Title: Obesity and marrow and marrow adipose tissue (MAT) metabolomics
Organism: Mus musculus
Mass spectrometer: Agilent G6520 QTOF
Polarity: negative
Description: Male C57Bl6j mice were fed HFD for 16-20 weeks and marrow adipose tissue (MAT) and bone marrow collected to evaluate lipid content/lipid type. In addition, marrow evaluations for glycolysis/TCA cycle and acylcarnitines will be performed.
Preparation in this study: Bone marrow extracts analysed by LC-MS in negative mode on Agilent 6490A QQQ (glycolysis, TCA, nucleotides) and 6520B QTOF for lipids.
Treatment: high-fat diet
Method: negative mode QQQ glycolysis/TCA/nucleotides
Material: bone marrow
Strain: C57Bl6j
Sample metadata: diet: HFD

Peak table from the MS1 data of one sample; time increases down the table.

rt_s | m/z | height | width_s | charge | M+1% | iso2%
545 | 1082.574 | 1.2e3 | 17 | - | - | -
545 | 1108.583 | 1.2e3 | 11 | - | - | -
545 | 923.625 | 1.1e3 | 45 | - | - | -
545 | 1053.582 | 1.1e3 | 19 | - | - | -
546 | 622.826 | 1.9e3 | 6 | - | - | -
546 | 812.675 | 1.6e3 | 21 | - | - | -
546 | 759.687 | 1.5e3 | 13 | - | - | -
546 | 818.696 | 1.4e3 | 14 | - | - | -
546 | 1086.598 | 1.4e3 | 16 | - | - | -
546 | 1134.583 | 1.2e3 | 16 | - | - | -
546 | 787.685 | 1.2e3 | 26 | - | - | -
546 | 802.693 | 1.2e3 | 13 | - | - | -
546 | 1192.553 | 1.2e3 | 42 | - | - | -
546 | 970.637 | 1.2e3 | 17 | - | - | -
546 | 1186.554 | 1.2e3 | 8 | - | - | -
546 | 1072.589 | 1.2e3 | 26 | - | - | -
546 | 899.632 | 1.1e3 | 7 | - | - | -
547 | 752.744 | 1.3e3 | 20 | - | - | -
547 | 936.636 | 1.3e3 | 23 | - | - | -
547 | 143.020 | 1.3e3 | 62 | - | - | -
547 | 888.645 | 1.2e3 | 32 | - | - | -
547 | 1050.584 | 1.2e3 | 43 | - | - | -
547 | 895.629 | 1.2e3 | 12 | - | - | -
547 | 919.631 | 1.1e3 | 22 | - | - | -
548 | 566.782 | 1.7e3 | 18 | - | - | -
548 | 574.823 | 1.5e3 | 88 | - | - | -
548 | 812.679 | 1.5e3 | 40 | - | - | -
548 | 580.905 | 1.4e3 | 15 | - | - | -
548 | 606.787 | 1.4e3 | 37 | - | - | -
548 | 1022.628 | 1.2e3 | 14 | - | - | -
548 | 638.822 | 1.1e3 | 11 | - | - | -
549 | 866.651 | 1.4e3 | 24 | - | - | -
549 | 944.632 | 1.2e3 | 16 | - | - | -
549 | 974.633 | 1.1e3 | 10 | - | - | -
549 | 1049.592 | 1.1e3 | 16 | - | - | -
550 | 328.903 | 4.6e3 | 193 | - | - | -
550 | 306.938 | 2.5e3 | 128 | - | - | -
550 | 740.680 | 1.8e3 | 12 | - | - | -
550 | 532.819 | 1.4e3 | 13 | - | - | -
550 | 875.628 | 1.3e3 | 18 | - | - | -
550 | 1029.587 | 1.2e3 | 21 | - | - | -
550 | 865.656 | 1.2e3 | 21 | - | - | -
550 | 813.668 | 1.1e3 | 17 | - | - | -
550 | 114.057 | 1.1e3 | 10 | - | - | -
550 | 976.604 | 1.1e3 | 28 | - | - | -
551 | 952.603 | 2.3e3 | 76 | - | - | -
551 | 768.711 | 2.2e3 | 88 | - | - | -
551 | 680.728 | 2.0e3 | 13 | - | - | -
551 | 598.866 | 1.7e3 | 16 | - | - | -
551 | 858.707 | 1.7e3 | 13 | - | - | -
551 | 841.657 | 1.3e3 | 28 | - | - | -
551 | 1112.545 | 1.2e3 | 12 | - | - | -
551 | 845.642 | 1.2e3 | 47 | - | - | -
552 | 468.861 | 2.3e3 | 136 | - | - | -
552 | 1056.564 | 1.4e3 | 8 | - | - | -
552 | 842.643 | 1.3e3 | 10 | - | - | -
552 | 732.699 | 1.2e3 | 10 | - | - | -
552 | 966.623 | 1.2e3 | 9 | - | - | -
553 | 946.626 | 1.3e3 | 6 | - | - | -
553 | 1060.559 | 1.2e3 | 27 | - | - | -
553 | 912.644 | 1.2e3 | 25 | - | - | -
553 | 902.612 | 1.1e3 | 10 | - | - | -
553 | 1118.537 | 1.1e3 | 26 | - | - | -
554 | 892.649 | 1.7e3 | 26 | - | - | -
554 | 528.737 | 1.5e3 | 4 | - | - | -
554 | 838.666 | 1.3e3 | 17 | - | - | -
555 | 402.892 | 1.9e3 | 123 | - | - | -
555 | 509.017 | 1.8e3 | 46 | - | - | -
555 | 634.706 | 1.4e3 | 24 | - | - | -
555 | 886.644 | 1.3e3 | 11 | - | - | -
555 | 404.888 | 1.3e3 | 63 | - | - | -
555 | 790.667 | 1.3e3 | 10 | - | - | -
555 | 1028.610 | 1.3e3 | 15 | - | - | -
555 | 899.618 | 1.2e3 | 24 | - | - | -
555 | 1005.584 | 1.2e3 | 17 | - | - | -
555 | 590.944 | 1.1e3 | 20 | - | - | -
556 | 662.755 | 2.6e3 | 18 | - | - | -
556 | 874.670 | 1.9e3 | 62 | - | - | -
556 | 131.083 | 1.4e3 | 98 | - | - | -
556 | 890.635 | 1.2e3 | 6 | - | - | -
556 | 1116.535 | 1.1e3 | 36 | - | - | -
556 | 790.677 | 1.1e3 | 22 | - | - | -
556 | 914.640 | 1.1e3 | 13 | - | - | -
557 | 998.609 | 2.1e3 | 44 | - | - | -
557 | 882.683 | 1.9e3 | 26 | - | - | -
557 | 982.622 | 1.4e3 | 23 | - | - | -
557 | 712.740 | 1.3e3 | 11 | - | - | -
557 | 534.815 | 1.3e3 | 5 | - | - | -
557 | 872.640 | 1.1e3 | 22 | - | - | -
558 | 788.676 | 2.3e3 | 138 | - | - | -
558 | 770.706 | 1.7e3 | 65 | - | - | -
558 | 1104.572 | 1.6e3 | 34 | - | - | -
558 | 884.667 | 1.6e3 | 15 | - | - | -
558 | 1042.585 | 1.1e3 | 28 | - | - | -
558 | 1172.507 | 1.1e3 | 18 | - | - | -
559 | 558.776 | 1.6e3 | 10 | - | - | -
559 | 826.682 | 1.6e3 | 33 | - | - | -
559 | 460.820 | 1.5e3 | 13 | - | - | -
559 | 837.664 | 1.2e3 | 51 | - | - | -
559 | 970.634 | 1.2e3 | 19 | - | - | -
559 | 1096.568 | 1.2e3 | 26 | - | - | -
559 | 1166.536 | 1.1e3 | 32 | - | - | -
560 | 320.890 | 2.1e3 | 139 | - | - | -
560 | 508.852 | 1.6e3 | 55 | - | - | -
560 | 1056.580 | 1.4e3 | 25 | - | - | -
560 | 1086.580 | 1.2e3 | 7 | - | - | -
560 | 752.756 | 1.1e3 | 16 | - | - | -
561 | 720.724 | 2.0e3 | 7 | - | - | -
561 | 664.742 | 1.8e3 | 22 | - | - | -
561 | 195.052 | 1.7e3 | 37 | - | - | -
561 | 932.634 | 1.5e3 | 31 | - | - | -
561 | 787.677 | 1.4e3 | 28 | - | - | -
561 | 889.642 | 1.2e3 | 27 | - | - | -
561 | 298.841 | 1.1e3 | 11 | - | - | -
562 | 930.667 | 1.7e3 | 15 | - | - | -
562 | 622.823 | 1.7e3 | 17 | - | - | -
562 | 934.625 | 1.5e3 | 36 | - | - | -
562 | 830.665 | 1.2e3 | 43 | - | - | -
562 | 822.658 | 1.1e3 | 27 | - | - | -
563 | 428.852 | 1.7e3 | 180 | - | - | -
563 | 566.787 | 1.5e3 | 14 | - | - | -
563 | 444.900 | 1.3e3 | 58 | - | - | -
563 | 818.684 | 1.3e3 | 27 | - | - | -
563 | 902.616 | 1.3e3 | 17 | - | - | -
563 | 924.647 | 1.1e3 | 10 | - | - | -
563 | 1042.592 | 1.1e3 | 27 | - | - | -
564 | 616.741 | 1.8e3 | 19 | - | - | -
564 | 510.851 | 1.3e3 | 16 | - | - | -
564 | 951.605 | 1.2e3 | 21 | - | - | -
564 | 841.647 | 1.2e3 | 40 | - | - | -
564 | 1004.589 | 1.2e3 | 33 | - | - | -
564 | 255.109 | 1.2e3 | 82 | - | - | -
564 | 900.619 | 1.1e3 | 26 | - | - | -
565 | 598.866 | 1.6e3 | 32 | - | - | -
565 | 759.682 | 1.2e3 | 37 | - | - | -
565 | 842.652 | 1.1e3 | 7 | 1 | 81 | -
566 | 265.149 | 5.1e3 | 20 | - | - | -
566 | 662.749 | 2.6e3 | 115 | - | - | -
566 | 922.654 | 1.7e3 | 27 | - | - | -
566 | 950.618 | 1.5e3 | 29 | - | - | -
566 | 1008.575 | 1.4e3 | 25 | - | - | -
566 | 556.852 | 1.4e3 | 10 | - | - | -
566 | 992.599 | 1.4e3 | 47 | - | - | -
566 | 578.727 | 1.3e3 | 6 | - | - | -
566 | 296.844 | 1.2e3 | 14 | - | - | -
567 | 130.088 | 2.8e3 | 262 | - | - | -
567 | 828.670 | 1.7e3 | 46 | - | - | -
567 | 980.633 | 1.7e3 | 55 | - | - | -
567 | 732.692 | 1.5e3 | 17 | - | - | -
567 | 898.622 | 1.2e3 | 12 | - | - | -
567 | 436.864 | 1.2e3 | 17 | - | - | -
567 | 522.865 | 1.2e3 | 18 | - | - | -
567 | 1086.595 | 1.1e3 | 11 | - | - | -
567 | 576.817 | 1.1e3 | 22 | - | - | -
568 | 280.897 | 2.8e3 | 196 | - | - | -
568 | 846.640 | 2.1e3 | 58 | - | - | -
568 | 330.900 | 1.9e3 | 190 | - | - | -
568 | 844.645 | 1.7e3 | 72 | - | - | -
568 | 848.632 | 1.4e3 | 33 | - | - | -
568 | 712.742 | 1.4e3 | 27 | - | - | -
568 | 946.621 | 1.3e3 | 5 | - | - | -
568 | 954.599 | 1.3e3 | 45 | - | - | -
568 | 632.708 | 1.3e3 | 29 | - | - | -
568 | 936.620 | 1.2e3 | 6 | - | - | -
569 | 728.721 | 2.9e3 | 77 | - | - | -
569 | 876.646 | 1.4e3 | 20 | - | - | -
569 | 838.649 | 1.4e3 | 37 | - | - | -
569 | 840.652 | 1.3e3 | 11 | - | - | -
569 | 1038.595 | 1.3e3 | 52 | - | - | -
569 | 606.782 | 1.2e3 | 19 | - | - | -
569 | 1174.496 | 1.2e3 | 21 | - | - | -
570 | 195.057 | 2.0e3 | 22 | - | - | -
570 | 824.706 | 1.8e3 | 7 | - | - | -
570 | 884.648 | 1.5e3 | 6 | - | - | -
570 | 896.623 | 1.3e3 | 26 | - | - | -
570 | 904.608 | 1.3e3 | 6 | - | - | -
571 | 720.713 | 2.2e3 | 29 | - | - | -
571 | 624.759 | 1.9e3 | 8 | - | - | -
571 | 598.789 | 1.8e3 | 90 | - | - | -
571 | 790.663 | 1.4e3 | 15 | - | - | -
571 | 444.820 | 1.4e3 | 143 | - | - | -
572 | 280.980 | 1.9e3 | 8 | - | - | -
572 | 484.978 | 1.1e3 | 10 | - | - | -
573 | 386.861 | 2.6e3 | 195 | - | - | -
573 | 492.826 | 2.2e3 | 189 | - | - | -
573 | 786.691 | 1.9e3 | 28 | - | - | -
573 | 884.661 | 1.4e3 | 4 | - | - | -
573 | 550.782 | 1.4e3 | 54 | - | - | -
573 | 940.648 | 1.3e3 | 46 | - | - | -
573 | 1034.574 | 1.2e3 | 16 | - | - | -
573 | 736.669 | 1.2e3 | 27 | - | - | -
573 | 247.984 | 1.1e3 | 19 | - | - | -
573 | 944.612 | 1.1e3 | 20 | - | - | -
574 | 624.752 | 2.0e3 | 17 | - | - | -
574 | 558.775 | 1.7e3 | 10 | - | - | -
574 | 674.700 | 1.4e3 | 45 | - | - | -
574 | 898.646 | 1.2e3 | 12 | - | - | -
574 | 1082.567 | 1.2e3 | 37 | - | - | -
574 | 322.968 | 1.1e3 | 27 | - | - | -
574 | 1088.559 | 1.1e3 | 12 | - | - | -
574 | 552.778 | 1.1e3 | 14 | - | - | -
574 | 888.632 | 1.1e3 | 26 | - | - | -
574 | 1006.575 | 1.1e3 | 6 | - | - | -
575 | 672.742 | 1.3e3 | 51 | - | - | -
575 | 1156.530 | 1.2e3 | 22 | - | - | -
575 | 872.643 | 1.2e3 | 7 | - | - | -
575 | 716.692 | 1.2e3 | 20 | - | - | -
575 | 864.681 | 1.1e3 | 7 | - | - | -
576 | 616.744 | 2.0e3 | 26 | - | - | -
576 | 470.859 | 1.7e3 | 94 | - | - | -
576 | 1010.565 | 1.4e3 | 46 | - | - | -
576 | 866.648 | 1.2e3 | 7 | - | - | -
576 | 1030.595 | 1.2e3 | 33 | - | - | -
576 | 990.617 | 1.2e3 | 8 | - | - | -
576 | 946.606 | 1.1e3 | 18 | - | - | -
577 | 462.767 | 2.5e3 | 118 | - | - | -
577 | 461.253 | 2.3e3 | 8 | 2 | 50 | -
577 | 462.258 | 2.0e3 | 8 | - | - | -
577 | 227.202 | 1.4e3 | 102 | - | - | -
577 | 842.642 | 1.4e3 | 29 | - | - | -
577 | 847.626 | 1.3e3 | 13 | - | - | -
577 | 672.729 | 1.2e3 | 10 | - | - | -
577 | 868.655 | 1.2e3 | 17 | - | - | -
577 | 1116.527 | 1.1e3 | 23 | - | - | -
578 | 568.730 | 2.0e3 | 8 | - | - | -
578 | 904.602 | 1.7e3 | 28 | - | - | -
578 | 532.900 | 1.7e3 | 19 | - | - | -
578 | 980.623 | 1.6e3 | 14 | - | - | -
579 | 574.814 | 1.6e3 | 17 | - | - | -
579 | 518.857 | 1.2e3 | 39 | - | - | -
579 | 600.777 | 1.2e3 | 10 | - | - | -
580 | 664.748 | 1.8e3 | 58 | - | - | -
580 | 826.670 | 1.6e3 | 23 | - | - | -
580 | 882.676 | 1.4e3 | 9 | - | - | -
580 | 1104.563 | 1.3e3 | 16 | - | - | -
580 | 948.604 | 1.3e3 | 28 | - | - | -
580 | 823.637 | 1.1e3 | 11 | - | - | -
580 | 580.825 | 1.1e3 | 6 | - | - | -
580 | 950.620 | 1.1e3 | 7 | - | - | -
581 | 680.719 | 2.3e3 | 110 | - | - | -
581 | 614.742 | 2.1e3 | 51 | - | - | -
581 | 798.632 | 1.6e3 | 28 | - | - | -
581 | 402.978 | 1.6e3 | 12 | - | - | -
581 | 296.928 | 1.3e3 | 40 | - | - | -
581 | 742.664 | 1.2e3 | 17 | - | - | -
581 | 419.064 | 1.2e3 | 39 | - | - | -
581 | 652.794 | 1.1e3 | 7 | - | - | -
581 | 817.660 | 1.1e3 | 26 | - | - | -
582 | 722.708 | 1.9e3 | 84 | - | - | -
582 | 1002.600 | 1.3e3 | 43 | - | - | -
582 | 1056.570 | 1.3e3 | 29 | - | - | -
582 | 884.651 | 1.2e3 | 14 | - | - | -
582 | 656.750 | 1.1e3 | 13 | - | - | -
582 | 678.717 | 1.1e3 | 16 | - | - | -
583 | 176.985 | 3.7e3 | 166 | - | - | -
583 | 740.673 | 2.1e3 | 66 | - | - | -
583 | 486.811 | 1.3e3 | 61 | - | - | -
583 | 732.683 | 1.2e3 | 14 | - | - | -
583 | 157.012 | 1.1e3 | 9 | - | - | -
584 | 388.859 | 1.6e3 | 190 | - | - | -
584 | 578.728 | 1.3e3 | 12 | - | - | -
584 | 574.990 | 1.3e3 | 11 | - | - | -
584 | 1012.570 | 1.2e3 | 37 | - | - | -
584 | 764.686 | 1.2e3 | 20 | - | - | -
585 | 381.087 | 2.8e3 | 11 | - | - | -
585 | 682.715 | 2.0e3 | 58 | - | - | -
586 | 192.990 | 1.6e3 | 11 | - | - | -
586 | 494.824 | 1.4e3 | 61 | - | - | -
586 | 950.610 | 1.3e3 | 12 | - | - | -
586 | 424.771 | 1.2e3 | 10 | - | - | -
586 | 152.939 | 1.2e3 | 47 | - | - | -
586 | 532.812 | 1.1e3 | 17 | - | - | -
587 | 205.083 | 1.5e3 | 14 | - | - | -
587 | 520.738 | 1.3e3 | 8 | - | - | -
587 | 363.073 | 1.2e3 | 21 | - | - | -
587 | 692.666 | 1.1e3 | 23 | - | - | -
588 | 518.785 | 2.4e3 | 91 | - | - | -
588 | 632.709 | 1.8e3 | 16 | - | - | -
588 | 322.887 | 1.7e3 | 130 | - | - | -
588 | 848.623 | 1.3e3 | 15 | - | - | -
588 | 205.084 | 1.2e3 | 17 | - | - | -
588 | 954.610 | 1.2e3 | 32 | - | - | -
588 | 480.732 | 1.2e3 | 25 | - | - | -
588 | 570.737 | 1.1e3 | 15 | - | - | -
588 | 470.941 | 1.1e3 | 19 | - | - | -
589 | 174.042 | 2.9e3 | 11 | - | - | -
589 | 576.745 | 2.7e3 | 143 | - | - | -
589 | 426.855 | 2.3e3 | 193 | - | - | -
589 | 586.699 | 1.3e3 | 42 | - | - | -
589 | 470.850 | 1.3e3 | 5 | - | - | -
590 | 165.041 | 3.2e3 | 8 | - | - | -
591 | 550.780 | 1.2e3 | 12 | - | - | -
591 | 626.708 | 1.2e3 | 7 | - | - | -
592 | 145.015 | 4.2e3 | 7 | - | - | -
592 | 1106.569 | 1.2e3 | 37 | - | - | -
592 | 672.732 | 1.2e3 | 7 | - | - | -
593 | 998.613 | 1.5e3 | 26 | - | - | -
593 | 419.060 | 1.3e3 | 28 | - | - | -
593 | 886.643 | 1.2e3 | 27 | - | - | -
593 | 1104.584 | 1.1e3 | 15 | - | - | -
593 | 932.637 | 1.1e3 | 8 | - | - | -
594 | 231.063 | 2.0e3 | 89 | - | - | -
594 | 296.846 | 1.6e3 | 43 | - | - | -
595 | 436.078 | 1.6e3 | 27 | - | - | -
595 | 578.741 | 1.5e3 | 30 | - | - | -
595 | 932.653 | 1.3e3 | 10 | - | - | -
595 | 864.692 | 1.2e3 | 13 | - | - | -
596 | 402.810 | 2.4e3 | 60 | - | - | -
596 | 664.748 | 1.8e3 | 32 | - | - | -
596 | 394.856 | 1.8e3 | 82 | - | - | -
596 | 882.685 | 1.7e3 | 66 | - | - | -
596 | 930.683 | 1.5e3 | 18 | - | - | -
597 | 498.823 | 3.3e3 | 188 | - | - | -
597 | 892.649 | 1.5e3 | 43 | - | - | -
597 | 826.678 | 1.4e3 | 72 | - | - | -
597 | 922.666 | 1.4e3 | 26 | - | - | -
597 | 652.795 | 1.4e3 | 14 | - | - | -
597 | 838.658 | 1.3e3 | 21 | - | - | -
598 | 516.789 | 3.9e3 | 181 | - | - | -
598 | 816.715 | 2.1e3 | 30 | - | - | -
598 | 824.726 | 1.9e3 | 38 | - | - | -
598 | 1028.639 | 1.4e3 | 24 | - | - | -
598 | 267.027 | 1.4e3 | 9 | - | - | -
599 | 294.905 | 4.6e3 | 94 | - | - | -
599 | 672.739 | 1.1e3 | 16 | - | - | -
599 | 832.695 | 1.1e3 | 10 | - | - | -
600 | 564.795 | 3.1e3 | 193 | - | - | -
600 | 574.750 | 2.9e3 | 95 | - | - | -
600 | 460.814 | 1.9e3 | 13 | - | - | -
600 | 864.708 | 1.5e3 | 23 | - | - | -
601 | 1000.607 | 1.7e3 | 30 | - | - | -
601 | 191.066 | 1.3e3 | 37 | - | - | -
601 | 1038.604 | 1.2e3 | 13 | - | - | -
602 | 604.788 | 2.7e3 | 105 | - | - | -
602 | 558.782 | 2.2e3 | 101 | - | - | -
602 | 836.675 | 2.0e3 | 17 | - | - | -
602 | 566.772 | 1.9e3 | 33 | - | - | -
602 | 1152.577 | 1.4e3 | 22 | - | - | -
602 | 884.665 | 1.3e3 | 25 | - | - | -
602 | 818.696 | 1.2e3 | 5 | - | - | -
603 | 622.756 | 2.6e3 | 96 | - | - | -
603 | 415.185 | 1.9e3 | 17 | - | - | -
603 | 263.011 | 1.7e3 | 43 | - | - | -
603 | 334.127 | 1.3e3 | 19 | - | - | -
603 | 942.639 | 1.3e3 | 26 | - | - | -
604 | 622.764 | 2.5e3 | 7 | - | - | -
604 | 616.747 | 2.0e3 | 34 | - | - | -
604 | 720.715 | 1.8e3 | 25 | - | - | -
604 | 776.727 | 1.8e3 | 22 | - | - | -
604 | 1048.608 | 1.7e3 | 26 | - | - | -
604 | 828.679 | 1.3e3 | 13 | - | - | -
604 | 952.606 | 1.3e3 | 36 | - | - | -
604 | 876.666 | 1.2e3 | 14 | - | - | -
604 | 858.721 | 1.1e3 | 10 | - | - | -
605 | 460.823 | 2.1e3 | 6 | - | - | -
605 | 500.821 | 1.4e3 | 125 | - | - | -
605 | 588.833 | 1.1e3 | 31 | - | - | -
606 | 392.857 | 4.5e3 | 181 | - | - | -
606 | 712.751 | 1.3e3 | 15 | - | - | -
606 | 303.234 | 1.2e3 | 51 | - | - | -
607 | 458.829 | 4.1e3 | 181 | - | - | -
607 | 334.898 | 3.9e3 | 76 | - | - | -
607 | 436.080 | 1.9e3 | 20 | - | - | -
607 | 718.758 | 1.8e3 | 59 | - | - | -
607 | 198.967 | 1.6e3 | 33 | - | - | -
607 | 394.019 | 1.3e3 | 12 | - | - | -
608 | 624.750 | 2.0e3 | 79 | - | - | -
608 | 586.707 | 1.3e3 | 9 | - | - | -
608 | 260.844 | 1.1e3 | 4 | - | - | -
609 | 556.783 | 3.0e3 | 133 | - | - | -
609 | 354.860 | 2.3e3 | 113 | - | - | -
609 | 532.813 | 1.4e3 | 22 | - | - | -
610 | 508.777 | 2.4e3 | 79 | - | - | -
610 | 268.928 | 1.7e3 | 41 | - | - | -
610 | 346.927 | 1.1e3 | 24 | - | - | -
611 | 516.860 | 1.9e3 | 27 | - | - | -
611 | 436.864 | 1.3e3 | 72 | - | - | -
611 | 740.683 | 1.3e3 | 8 | - | - | -
611 | 550.783 | 1.2e3 | 16 | - | - | -
612 | 828.673 | 1.4e3 | 6 | - | - | -
612 | 674.699 | 1.3e3 | 16 | - | - | -
612 | 738.693 | 1.3e3 | 27 | - | - | -
614 | 344.852 | 4.2e3 | 136 | - | - | -
614 | 450.817 | 3.6e3 | 150 | - | - | -
614 | 99.008 | 3.4e3 | 27 | - | - | -
614 | 305.024 | 2.1e3 | 34 | - | - | -
614 | 670.774 | 1.4e3 | 12 | - | - | -
614 | 129.022 | 1.3e3 | 28 | - | - | -
614 | 712.760 | 1.3e3 | 5 | - | - | -
614 | 520.750 | 1.1e3 | 20 | - | - | -
615 | 304.858 | 5.1e3 | 148 | - | - | -
615 | 606.790 | 1.5e3 | 23 | - | - | -
615 | 156.964 | 1.2e3 | 71 | - | - | -
615 | 776.737 | 1.2e3 | 4 | - | - | -
615 | 844.663 | 1.1e3 | 16 | - | - | -
616 | 652.794 | 1.3e3 | 23 | - | - | -
616 | 191.019 | 1.2e3 | 21 | - | - | -
616 | 600.785 | 1.1e3 | 15 | - | - | -
617 | 228.992 | 2.9e3 | 17 | - | - | -
617 | 232.983 | 1.9e3 | 8 | - | - | -
